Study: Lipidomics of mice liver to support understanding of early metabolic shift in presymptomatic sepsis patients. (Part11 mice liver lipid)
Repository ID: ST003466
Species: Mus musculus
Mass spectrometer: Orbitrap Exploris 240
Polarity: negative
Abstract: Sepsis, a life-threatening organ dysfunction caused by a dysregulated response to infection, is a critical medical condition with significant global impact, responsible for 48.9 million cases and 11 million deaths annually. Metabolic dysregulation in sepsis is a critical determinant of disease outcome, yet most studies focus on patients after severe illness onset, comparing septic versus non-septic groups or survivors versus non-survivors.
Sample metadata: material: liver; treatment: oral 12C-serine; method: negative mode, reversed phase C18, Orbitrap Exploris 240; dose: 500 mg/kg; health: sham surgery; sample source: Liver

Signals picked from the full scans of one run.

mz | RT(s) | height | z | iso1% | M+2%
240.059 | 188 | 1.8e5 | - | - | -
457.297 | 188 | 1.5e5 | 1 | 36 | -
377.273 | 188 | 1.5e5 | 1 | 28 | -
772.453 | 188 | 1.4e5 | - | - | -
310.870 | 188 | 1.3e5 | - | - | -
491.359 | 188 | 1.3e5 | 1 | 44 | -
343.994 | 188 | 1.3e5 | - | - | -
722.598 | 189 | 1.2e6 | - | - | -
421.226 | 189 | 8.4e5 | 1 | 20 | -
325.184 | 189 | 7.6e5 | 1 | 19 | -
311.169 | 189 | 7.3e5 | 1 | 20 | -
242.943 | 189 | 6.8e5 | - | - | -
393.278 | 189 | 6.2e5 | - | - | -
445.275 | 189 | 5.9e5 | 1 | 28 | -
808.573 | 189 | 4.7e5 | 1 | 45 | -
381.174 | 189 | 4.7e5 | 1 | 32 | -
277.184 | 189 | 3.0e5 | - | - | -
378.918 | 189 | 2.6e5 | - | - | -
248.900 | 189 | 2.6e5 | - | - | -
265.148 | 189 | 2.5e5 | - | - | -
791.582 | 189 | 2.4e5 | - | - | -
603.228 | 189 | 2.3e5 | 1 | 31 | -
291.200 | 189 | 2.1e5 | - | - | -
395.274 | 189 | 1.9e5 | - | - | -
403.306 | 189 | 1.9e5 | - | - | -
731.066 | 189 | 1.9e5 | 1 | 58 | 45
700.168 | 189 | 1.5e5 | - | - | -
281.249 | 189 | 1.5e5 | - | - | -
241.056 | 189 | 1.3e5 | - | - | -
677.138 | 189 | 1.3e5 | - | - | -
309.174 | 189 | 1.3e5 | - | - | -
609.152 | 189 | 1.2e5 | - | - | -
371.066 | 189 | 5.1e5 | 1 | 24 | 13
299.026 | 189 | 4.2e5 | - | - | -
523.252 | 189 | 4.2e5 | 1 | 29 | -
505.051 | 189 | 2.1e5 | - | - | -
248.960 | 189 | 1.3e5 | - | - | -
322.887 | 189 | 1.2e5 | - | - | -
759.539 | 189 | 1.2e5 | - | - | -
520.139 | 191 | 6.5e5 | 1 | 26 | 27
518.142 | 191 | 5.7e5 | - | - | -
597.078 | 191 | 2.2e5 | 1 | 54 | 36
410.176 | 191 | 1.6e5 | - | - | -
785.091 | 191 | 1.4e5 | - | - | -
650.129 | 191 | 1.3e5 | - | - | -
493.242 | 191 | 6.4e5 | 1 | 29 | -
709.096 | 191 | 4.3e5 | 1 | 62 | -
221.025 | 191 | 4.0e5 | - | - | -
631.078 | 191 | 3.3e5 | 1 | 60 | 74
346.018 | 191 | 1.7e5 | - | - | -
517.277 | 191 | 1.5e5 | - | - | -
757.075 | 192 | 8.4e5 | 1 | 60 | 40
744.047 | 193 | 2.9e5 | 1 | 56 | 63
711.069 | 193 | 2.7e5 | 1 | 61 | 51
684.061 | 193 | 2.6e5 | - | - | -
221.842 | 193 | 1.5e5 | - | - | -
735.018 | 193 | 1.5e5 | - | - | -
676.030 | 193 | 3.1e5 | - | - | -
637.142 | 193 | 2.4e5 | - | - | -
219.845 | 193 | 2.1e5 | - | - | -
728.103 | 194 | 6.5e5 | - | - | -
700.020 | 194 | 5.6e5 | - | - | -
699.106 | 194 | 4.8e5 | - | - | -
702.019 | 194 | 4.5e5 | 1 | 52 | 38
737.994 | 194 | 4.2e5 | 1 | 57 | -
701.022 | 194 | 4.1e5 | - | - | -
463.095 | 194 | 4.0e5 | - | - | -
710.050 | 194 | 3.1e5 | - | - | -
670.114 | 194 | 2.8e5 | - | - | -
697.109 | 194 | 2.2e5 | - | - | -
464.096 | 194 | 2.1e5 | - | - | -
657.137 | 195 | 1.1e6 | 1 | 47 | 46
674.128 | 195 | 8.5e5 | 1 | 52 | 44
567.088 | 195 | 7.5e5 | 1 | 47 | 41
492.090 | 195 | 3.8e5 | 1 | 48 | -
593.121 | 195 | 2.2e5 | - | - | -
430.860 | 195 | 1.4e5 | - | - | -
1200.201 | 195 | 1.3e5 | - | - | -
663.995 | 195 | 1.2e6 | 1 | 44 | 19
607.137 | 195 | 1.1e6 | 1 | 58 | 42
203.087 | 195 | 9.7e5 | - | - | -
623.109 | 195 | 7.5e5 | 1 | 59 | 95
491.090 | 195 | 7.0e5 | - | - | -
625.030 | 195 | 5.9e5 | 1 | 36 | 44
1124.187 | 195 | 5.5e5 | 1 | 64 | 90
664.082 | 195 | 5.4e5 | 1 | 42 | -
201.071 | 195 | 5.3e5 | - | - | -
719.091 | 195 | 4.7e5 | 1 | 63 | -
720.010 | 195 | 4.3e5 | 1 | 41 | 53
683.006 | 195 | 4.3e5 | 1 | 62 | 75
203.074 | 195 | 3.5e5 | - | - | -
606.140 | 195 | 2.9e5 | - | - | -
619.058 | 195 | 2.6e5 | 1 | 54 | -
695.110 | 195 | 2.3e5 | - | - | -
658.004 | 195 | 2.3e5 | - | - | -
861.337 | 195 | 2.2e5 | - | - | -
507.121 | 195 | 2.1e5 | - | - | -
227.494 | 195 | 2.0e5 | - | - | -
649.130 | 196 | 1.1e6 | 1 | 61 | -
701.085 | 196 | 6.2e5 | 1 | 66 | 36
618.057 | 196 | 3.9e5 | - | - | -
513.072 | 196 | 2.8e5 | - | - | -
730.039 | 196 | 1.9e5 | - | - | -
321.904 | 196 | 1.3e5 | - | - | -
595.101 | 197 | 3.3e5 | - | - | -
693.034 | 197 | 3.2e5 | 1 | 51 | 44
668.032 | 197 | 2.8e5 | 1 | 47 | -
830.134 | 197 | 2.3e5 | - | - | -
829.133 | 197 | 2.1e5 | - | - | -
734.018 | 197 | 5.1e5 | 1 | 53 | 80
744.047 | 197 | 3.6e5 | - | - | -
738.014 | 197 | 3.0e5 | 1 | 43 | -
746.045 | 197 | 2.5e5 | 1 | 42 | 55
745.118 | 197 | 2.3e5 | 1 | 58 | -
645.130 | 197 | 2.0e5 | 1 | 63 | 43
712.071 | 197 | 1.3e5 | 1 | 59 | -
861.085 | 198 | 1.7e5 | 1 | 69 | 65
341.049 | 199 | 3.1e5 | - | - | -
204.974 | 199 | 1.3e5 | - | - | -
256.955 | 199 | 7.4e5 | - | - | -
299.002 | 199 | 3.0e5 | - | - | -
221.842 | 199 | 1.9e5 | - | - | -
210.950 | 200 | 8.1e5 | - | - | -
641.107 | 200 | 2.3e5 | - | - | -
731.065 | 200 | 1.8e5 | 1 | 60 | 53
757.075 | 200 | 1.8e5 | 1 | 56 | 44
681.079 | 201 | 4.5e5 | 1 | 47 | 35
787.066 | 201 | 2.4e5 | 1 | 70 | 52
697.108 | 201 | 2.1e5 | 1 | 56 | -
717.105 | 201 | 1.8e5 | 1 | 63 | 51
671.098 | 201 | 1.3e5 | 1 | 67 | 53
785.090 | 201 | 1.6e5 | 1 | 67 | -
207.837 | 203 | 1.8e5 | - | - | -
630.007 | 205 | 2.1e5 | - | - | -
632.004 | 205 | 1.7e5 | 1 | 40 | 32
640.036 | 205 | 1.5e5 | 1 | 59 | 77
744.048 | 206 | 7.6e5 | 1 | 56 | -
734.019 | 206 | 5.6e5 | 1 | 50 | -
754.076 | 206 | 2.1e5 | 1 | 61 | -
657.137 | 207 | 7.0e5 | 1 | 57 | 34
645.130 | 207 | 3.1e5 | 1 | 42 | -
297.047 | 207 | 2.8e5 | 1 | 23 | -
373.045 | 207 | 2.3e5 | 1 | 21 | -
201.071 | 207 | 1.2e5 | - | - | -
674.128 | 207 | 1.2e6 | 1 | 59 | 44
567.088 | 207 | 1.0e6 | 1 | 45 | 28
202.079 | 207 | 9.3e5 | 1 | 10 | -
756.053 | 207 | 6.1e5 | 1 | 47 | 35
595.100 | 207 | 3.6e5 | - | - | -
641.105 | 207 | 3.1e5 | 1 | 57 | 44
596.101 | 207 | 2.7e5 | 1 | 45 | -
701.103 | 207 | 2.6e5 | 1 | 46 | -
761.001 | 207 | 2.5e5 | 1 | 28 | -
593.120 | 207 | 2.4e5 | - | - | -
203.087 | 207 | 2.4e5 | - | - | -
699.105 | 207 | 2.3e5 | 1 | 61 | -
795.088 | 207 | 2.3e5 | 1 | 58 | 49
740.078 | 207 | 2.2e5 | 1 | 50 | -
759.003 | 207 | 2.1e5 | 1 | 62 | -
670.116 | 207 | 1.9e5 | - | - | -
1277.185 | 207 | 1.7e5 | - | - | -
594.121 | 207 | 1.7e5 | - | - | -
709.096 | 207 | 1.6e5 | 1 | 50 | -
771.112 | 207 | 1.6e5 | 1 | 76 | 47
711.070 | 208 | 4.2e5 | 1 | 61 | 57
589.070 | 208 | 2.2e5 | 1 | 58 | 34
777.083 | 208 | 1.9e5 | 1 | 53 | 47
769.031 | 208 | 1.5e5 | 1 | 56 | 43
219.845 | 209 | 2.8e5 | - | - | -
785.091 | 211 | 3.8e5 | 1 | 64 | 54
741.063 | 211 | 7.2e5 | 1 | 63 | 48
671.099 | 211 | 4.4e5 | 1 | 63 | 44
707.076 | 211 | 3.4e5 | 1 | 57 | 74
346.018 | 213 | 1.3e5 | - | - | -
653.081 | 214 | 1.9e5 | 1 | 63 | 38
700.003 | 214 | 1.7e5 | 1 | 49 | 75
695.130 | 214 | 1.3e5 | 1 | 61 | 38
727.123 | 214 | 2.4e5 | 1 | 41 | -
689.974 | 214 | 2.4e5 | 1 | 50 | 84
621.111 | 217 | 1.0e6 | 1 | 46 | 27
630.007 | 217 | 1.8e5 | 1 | 49 | 87
205.840 | 217 | 1.5e5 | - | - | -
593.117 | 217 | 1.3e5 | 1 | 45 | 33
786.089 | 218 | 1.8e5 | - | - | -
787.088 | 218 | 1.5e5 | 1 | 51 | 20
850.123 | 223 | 7.7e5 | - | - | -
843.147 | 223 | 4.3e5 | - | - | -
812.101 | 223 | 8.0e5 | 1 | 74 | -
748.167 | 223 | 5.4e5 | 1 | 60 | -
846.011 | 223 | 4.3e5 | - | - | -
521.081 | 223 | 3.5e5 | - | - | -
299.044 | 224 | 1.0e6 | - | - | -
201.071 | 224 | 8.3e5 | - | - | -
783.097 | 224 | 7.9e5 | - | - | -
784.096 | 224 | 7.1e5 | - | - | -
763.157 | 224 | 6.8e5 | - | - | -
831.095 | 224 | 5.9e5 | - | - | -
227.494 | 224 | 5.3e5 | - | - | -
771.146 | 224 | 5.0e5 | - | - | -
841.174 | 224 | 4.8e5 | 1 | 76 | -
754.178 | 224 | 1.0e6 | - | - | -
1420.265 | 224 | 9.6e5 | - | - | -
709.169 | 224 | 9.3e5 | 1 | 70 | 42
507.121 | 224 | 7.3e5 | - | - | -
765.154 | 224 | 7.0e5 | 1 | 69 | -
814.030 | 224 | 5.1e5 | - | - | -
315.058 | 224 | 5.0e5 | - | - | -
774.143 | 224 | 5.0e5 | - | - | -
772.148 | 224 | 4.4e5 | - | - | -
570.846 | 224 | 4.0e5 | - | - | -
823.062 | 224 | 3.7e5 | - | - | -
766.094 | 224 | 3.0e5 | - | - | -
870.046 | 224 | 3.0e5 | - | - | -
1457.241 | 225 | 8.5e5 | - | - | -
764.157 | 225 | 7.0e5 | - | - | -
814.100 | 225 | 6.7e5 | - | - | -
851.122 | 225 | 6.3e5 | 1 | 69 | -
867.128 | 225 | 5.6e5 | 1 | 69 | 55
773.143 | 225 | 4.9e5 | - | - | -
288.936 | 225 | 4.4e5 | - | - | -
433.102 | 225 | 4.0e5 | - | - | -
325.184 | 225 | 3.7e5 | - | - | -
431.104 | 225 | 3.4e5 | - | - | -
391.091 | 225 | 3.1e5 | - | - | -
849.123 | 226 | 1.0e6 | - | - | -
565.109 | 226 | 8.8e5 | - | - | -
445.084 | 226 | 7.9e5 | 1 | 42 | -
830.095 | 226 | 6.3e5 | - | - | -
1456.240 | 226 | 5.8e5 | - | - | -
567.107 | 226 | 3.1e5 | - | - | -
848.009 | 226 | 2.6e5 | - | - | -
645.130 | 227 | 1.1e6 | 1 | 53 | 67
831.045 | 227 | 2.6e5 | - | - | -
649.126 | 227 | 2.4e5 | - | - | -
868.050 | 227 | 2.3e5 | - | - | -
845.147 | 227 | 2.2e5 | - | - | -
817.152 | 227 | 1.9e5 | - | - | -
443.247 | 227 | 1.6e5 | - | - | -
812.033 | 228 | 9.8e5 | 1 | 55 | -
844.013 | 228 | 2.7e5 | - | - | -
754.076 | 228 | 2.5e5 | - | - | -
755.077 | 228 | 2.3e5 | 1 | 67 | -
736.016 | 228 | 2.1e5 | 1 | 51 | 59
715.126 | 228 | 2.1e5 | 1 | 70 | -
847.011 | 228 | 1.6e5 | - | - | -
706.098 | 228 | 1.4e5 | - | - | -
744.047 | 228 | 4.1e5 | 1 | 67 | 80
833.041 | 228 | 2.7e5 | - | - | -
791.487 | 230 | 1.8e5 | 1 | 60 | -
559.216 | 230 | 1.2e5 | 1 | 37 | -
774.039 | 232 | 4.8e5 | 1 | 63 | 79
721.128 | 232 | 4.3e5 | - | - | -
723.124 | 232 | 3.7e5 | 1 | 54 | -
784.068 | 232 | 2.5e5 | - | - | -
748.146 | 232 | 2.4e5 | 1 | 58 | 45
785.089 | 234 | 4.4e5 | 1 | 56 | 55
341.049 | 234 | 2.9e5 | - | - | -
493.242 | 235 | 3.8e5 | 1 | 29 | -
705.097 | 235 | 1.3e5 | - | - | -
210.950 | 236 | 7.3e5 | - | - | -
256.955 | 236 | 6.6e5 | - | - | -
841.502 | 236 | 2.4e5 | 1 | 56 | 22
721.148 | 236 | 2.4e5 | - | - | -
204.974 | 236 | 1.3e5 | - | - | -
299.002 | 236 | 2.9e5 | - | - | -
783.113 | 236 | 1.9e5 | 1 | 70 | -
715.126 | 237 | 1.2e6 | 1 | 65 | 52
831.094 | 237 | 6.5e5 | 1 | 66 | 53
602.446 | 238 | 1.6e5 | 1 | 37 | -
560.435 | 239 | 1.8e5 | 1 | 34 | -
803.105 | 241 | 8.3e5 | - | - | -
671.098 | 241 | 2.7e5 | 1 | 59 | 39
444.106 | 241 | 2.6e5 | 1 | 24 | 104
412.192 | 241 | 2.3e5 | 1 | 30 | -
495.221 | 241 | 2.1e5 | 1 | 28 | -
383.189 | 241 | 1.8e5 | - | - | -
402.163 | 241 | 1.4e5 | 1 | 27 | 32
448.099 | 241 | 1.2e5 | - | - | -
731.066 | 242 | 9.1e5 | 1 | 65 | 55
748.147 | 242 | 8.2e5 | 1 | 66 | 44
804.104 | 242 | 6.9e5 | - | - | -
805.103 | 242 | 6.1e5 | 1 | 58 | 36
641.107 | 242 | 5.6e5 | - | - | -
505.051 | 242 | 4.5e5 | 1 | 52 | 36
784.069 | 242 | 4.3e5 | 1 | 68 | 57
642.108 | 242 | 3.8e5 | 1 | 62 | 26
744.135 | 242 | 2.9e5 | 1 | 74 | 60
685.151 | 242 | 2.9e5 | - | - | -
849.112 | 242 | 2.9e5 | - | - | -
667.141 | 242 | 2.7e5 | - | - | -
686.152 | 242 | 2.1e5 | 1 | 58 | 24
668.141 | 242 | 2.1e5 | - | - | -
851.110 | 242 | 1.6e5 | 1 | 59 | 38
993.381 | 242 | 1.6e5 | 1 | 58 | 49
711.148 | 242 | 1.3e5 | - | - | -
774.039 | 243 | 5.8e5 | 1 | 70 | 83
885.489 | 243 | 1.4e5 | 1 | 35 | -
221.025 | 243 | 3.4e5 | - | - | -
744.048 | 244 | 1.8e5 | - | - | -
903.152 | 245 | 2.7e5 | 1 | 83 | 68
734.018 | 245 | 1.5e5 | 1 | 58 | 100
655.159 | 245 | 6.7e5 | 1 | 58 | 41
604.461 | 246 | 9.1e5 | 1 | 33 | 8
431.033 | 246 | 6.0e5 | 1 | 36 | 21
803.141 | 246 | 5.9e5 | 1 | 29 | 10
812.033 | 246 | 4.4e5 | 1 | 54 | 31
719.149 | 246 | 3.9e5 | 1 | 61 | -
461.116 | 246 | 2.1e5 | 1 | 40 | 24
808.036 | 247 | 9.0e5 | 1 | 63 | 102
223.028 | 247 | 7.7e5 | - | - | -
297.047 | 247 | 4.3e5 | 1 | 16 | -
828.095 | 247 | 4.2e5 | 1 | 61 | 50
521.082 | 247 | 3.5e5 | 1 | 39 | 34
593.122 | 247 | 1.9e5 | 1 | 56 | -
723.146 | 247 | 1.4e5 | 1 | 60 | -
346.018 | 247 | 1.4e5 | - | - | -
722.148 | 247 | 1.4e5 | - | - | -
669.119 | 247 | 1.4e5 | - | - | -
867.128 | 247 | 1.3e5 | 1 | 54 | 42
815.081 | 248 | 3.0e5 | 1 | 76 | 53
745.117 | 248 | 3.0e5 | 1 | 63 | 52
859.109 | 248 | 1.5e5 | 1 | 64 | -
748.052 | 249 | 1.1e6 | 1 | 57 | 100
758.080 | 249 | 6.4e5 | 1 | 60 | 71
711.161 | 249 | 5.1e5 | 1 | 59 | 49
740.021 | 249 | 3.7e5 | 1 | 53 | 54
738.023 | 249 | 2.9e5 | 1 | 65 | -
753.207 | 249 | 2.0e5 | 1 | 57 | 35
768.108 | 249 | 1.6e5 | 1 | 69 | 32
667.194 | 249 | 1.3e5 | 1 | 58 | 43
771.060 | 249 | 1.2e5 | 1 | 53 | 62
519.103 | 249 | 2.8e5 | 1 | 51 | 27
789.139 | 249 | 2.0e5 | 1 | 61 | 43
645.130 | 249 | 1.7e5 | 1 | 61 | 82
746.047 | 249 | 1.5e5 | 1 | 46 | -
803.103 | 251 | 5.8e5 | 1 | 81 | 70
731.066 | 251 | 1.7e5 | 1 | 52 | -
604.462 | 254 | 1.9e5 | 1 | 41 | -
721.149 | 255 | 1.4e5 | 1 | 51 | -
819.067 | 255 | 2.3e5 | - | - | -
803.143 | 255 | 1.7e5 | 1 | 31 | -
793.502 | 256 | 1.4e5 | - | - | -
815.082 | 258 | 4.4e5 | 1 | 67 | 58
834.005 | 259 | 1.3e5 | 1 | 59 | 78
785.089 | 259 | 1.7e5 | 1 | 74 | 54
867.517 | 260 | 1.4e5 | 1 | 59 | -
674.098 | 261 | 7.1e5 | 1 | 43 | -
574.451 | 261 | 6.3e5 | 1 | 38 | 11
790.145 | 261 | 6.0e5 | - | - | -
779.116 | 261 | 3.1e5 | - | - | -
616.461 | 261 | 1.2e5 | 1 | 49 | -
914.009 | 261 | 9.7e5 | 1 | 77 | -
849.111 | 261 | 3.3e5 | 1 | 59 | 70
781.114 | 261 | 2.8e5 | 1 | 61 | 46
731.066 | 261 | 2.6e5 | - | - | -
732.067 | 261 | 2.0e5 | - | - | -
733.066 | 261 | 1.6e5 | 1 | 42 | -
965.080 | 261 | 1.6e5 | 1 | 79 | 88
201.071 | 261 | 1.4e5 | - | - | -
905.979 | 262 | 5.0e5 | 1 | 55 | 61
924.038 | 262 | 4.3e5 | 1 | 66 | 96
909.973 | 262 | 1.4e5 | - | - | -
938.089 | 262 | 1.3e5 | 1 | 72 | 102
918.091 | 262 | 1.2e5 | 1 | 62 | 51
930.058 | 262 | 1.2e5 | - | - | -
903.980 | 262 | 3.5e5 | 1 | 64 | -
780.116 | 262 | 2.4e5 | - | - | -
919.166 | 262 | 1.8e5 | 1 | 83 | 83
877.115 | 263 | 6.3e5 | 1 | 76 | 71
461.116 | 263 | 2.1e5 | - | - | -
857.129 | 263 | 1.5e5 | 1 | 70 | -
965.991 | 263 | 1.4e5 | 1 | 61 | 63
507.121 | 263 | 1.3e5 | - | - | -
789.144 | 264 | 8.8e5 | - | - | -
791.144 | 264 | 4.5e5 | 1 | 56 | -
871.008 | 264 | 2.4e5 | 1 | 46 | 57
955.096 | 264 | 2.3e5 | 1 | 64 | 64
869.011 | 264 | 2.2e5 | 1 | 74 | -
860.065 | 264 | 1.6e5 | 1 | 81 | 67
787.147 | 264 | 1.4e5 | 1 | 64 | -
203.074 | 264 | 1.3e5 | - | - | -
202.079 | 264 | 1.1e6 | 1 | 17 | -
818.066 | 264 | 3.3e5 | - | - | -
797.126 | 264 | 3.2e5 | 1 | 72 | -
850.037 | 264 | 3.2e5 | 1 | 65 | 83
875.143 | 264 | 3.1e5 | 1 | 84 | -
719.149 | 264 | 2.7e5 | 1 | 58 | 67
653.088 | 264 | 1.9e5 | - | - | -
824.144 | 264 | 1.4e5 | 1 | 80 | 88
812.033 | 264 | 1.4e5 | 1 | 57 | -
654.090 | 264 | 1.4e5 | - | - | -
769.502 | 265 | 4.2e5 | 1 | 53 | -
203.087 | 265 | 3.3e5 | - | - | -
717.105 | 265 | 1.7e5 | - | - | -
718.105 | 265 | 1.3e5 | 1 | 71 | -
1187.250 | 266 | 7.6e5 | 1 | 115 | -
1098.201 | 266 | 7.5e5 | 1 | 99 | 61
722.050 | 266 | 5.0e5 | 1 | 70 | 60
683.135 | 266 | 4.7e5 | 1 | 46 | 51
1025.162 | 266 | 3.3e5 | 1 | 83 | 87
